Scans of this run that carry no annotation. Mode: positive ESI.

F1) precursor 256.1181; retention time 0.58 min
84.044 13
84.081 13
86.096 17
110.070 8
120.081 11
126.054 93
136.076 6
148.111 13
164.071 13
167.085 19
175.121 7
191.120 10
192.101 45
195.114 7
210.113 100
211.117 10
237.125 6
256.119 54

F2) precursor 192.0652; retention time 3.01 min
132.101 77
148.074 60
180.101 55
182.080 100

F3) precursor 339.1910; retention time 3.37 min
136.075 35
164.070 100
165.073 11
182.081 22

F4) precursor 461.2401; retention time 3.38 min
157.060 11
180.101 100
181.105 11
414.301 4
458.292 6

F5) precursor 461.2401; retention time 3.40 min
120.080 6
157.060 11
180.101 100
181.105 12
207.112 8
458.291 5

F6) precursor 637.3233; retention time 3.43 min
343.166 46
344.173 100
345.177 21
469.258 21
470.262 7
512.240 15
513.243 5
637.324 43

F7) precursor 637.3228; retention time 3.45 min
343.166 43
344.173 100
345.176 21
469.258 22
470.261 7
512.240 15
513.243 5
637.324 43

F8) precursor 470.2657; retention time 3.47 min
110.071 7
126.090 6
156.076 10
166.086 15
180.102 12
182.092 15
285.160 15
343.166 11
344.173 62
345.181 100
346.184 21
347.176 6
468.252 5
468.309 5
470.266 39

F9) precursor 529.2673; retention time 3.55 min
180.101 17
224.079 11
239.103 100
240.106 12
386.172 15
387.164 6
388.188 4

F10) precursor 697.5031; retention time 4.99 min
307.225 24
308.228 5
411.252 26
412.255 7
413.267 100
414.271 29
415.274 4

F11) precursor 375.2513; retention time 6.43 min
93.069 8
95.084 6
97.102 6
105.067 5
113.058 9
119.085 5
120.081 16
135.115 6
147.117 5
161.137 6
163.151 5
165.090 6
166.087 10
373.268 6
375.251 100

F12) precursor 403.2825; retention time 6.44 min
83.087 4
107.085 7
151.074 27
335.257 5
400.316 13
401.265 14
401.317 22
403.284 100

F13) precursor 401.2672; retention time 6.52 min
120.081 5
121.064 2
165.091 1
166.088 1
399.309 33
401.267 100

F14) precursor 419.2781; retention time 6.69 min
79.059 3
140.068 3
149.134 3
165.089 8
166.088 4
197.080 3
255.209 2
282.133 3
295.141 3
359.255 12
416.320 4
417.268 3
417.322 3
419.278 100

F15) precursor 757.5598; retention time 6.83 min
377.267 89
378.271 20
403.283 100
404.287 26
405.292 6

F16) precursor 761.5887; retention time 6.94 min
381.298 10
403.282 100
404.286 29
405.290 5

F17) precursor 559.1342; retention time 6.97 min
223.062 2
225.062 2
227.039 2
281.173 2
287.168 2
299.060 2
301.060 2
301.213 12
309.204 2
311.220 2
337.236 4
339.250 3
355.069 2
357.068 5
557.281 3
557.381 5
557.455 3
559.132 100

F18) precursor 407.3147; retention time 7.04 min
93.073 3
237.108 3
328.009 3
351.177 3
360.321 7
405.228 4
405.297 54
407.313 100

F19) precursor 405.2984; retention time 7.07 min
111.116 1
113.059 1
125.020 2
237.111 1
323.301 1
345.282 1
360.318 1
403.182 1
403.283 7
405.299 100

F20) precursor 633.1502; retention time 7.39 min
223.062 3
224.063 1
225.057 2
227.040 1
285.007 2
287.011 2
299.066 2
300.062 1
301.060 1
333.115 2
355.069 1
356.069 2
357.068 4
358.071 1
373.098 1
630.479 1
631.474 2
633.150 100

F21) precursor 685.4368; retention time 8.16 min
158.964 1
200.950 1
216.919 1
226.950 2
321.238 1
345.237 2
617.512 1
625.408 1
663.441 1
663.778 1
682.509 1
682.669 1
683.428 1
683.522 1
683.592 1
683.640 1
685.437 100

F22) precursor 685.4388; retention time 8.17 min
216.921 1
226.950 1
345.238 2
346.241 1
663.778 1
682.496 1
682.575 1
683.455 1
683.544 1
683.622 1
683.718 1
685.437 100

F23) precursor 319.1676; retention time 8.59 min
184.888 22
212.103 4
213.112 13
237.115 5
278.138 5
319.168 100

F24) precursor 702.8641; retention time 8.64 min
90.977 6
158.963 24
226.951 100
227.954 6
294.939 4
362.928 14

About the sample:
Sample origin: Homo sapiens
Instrument: maXis
Preparation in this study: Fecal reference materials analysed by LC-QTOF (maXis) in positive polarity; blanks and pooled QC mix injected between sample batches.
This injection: material: homogenized human fecal material; method: positive polarity, maXis Q-TOF
Study: NIST Human Fecal Material Standards Positive Polarity Q-TOF
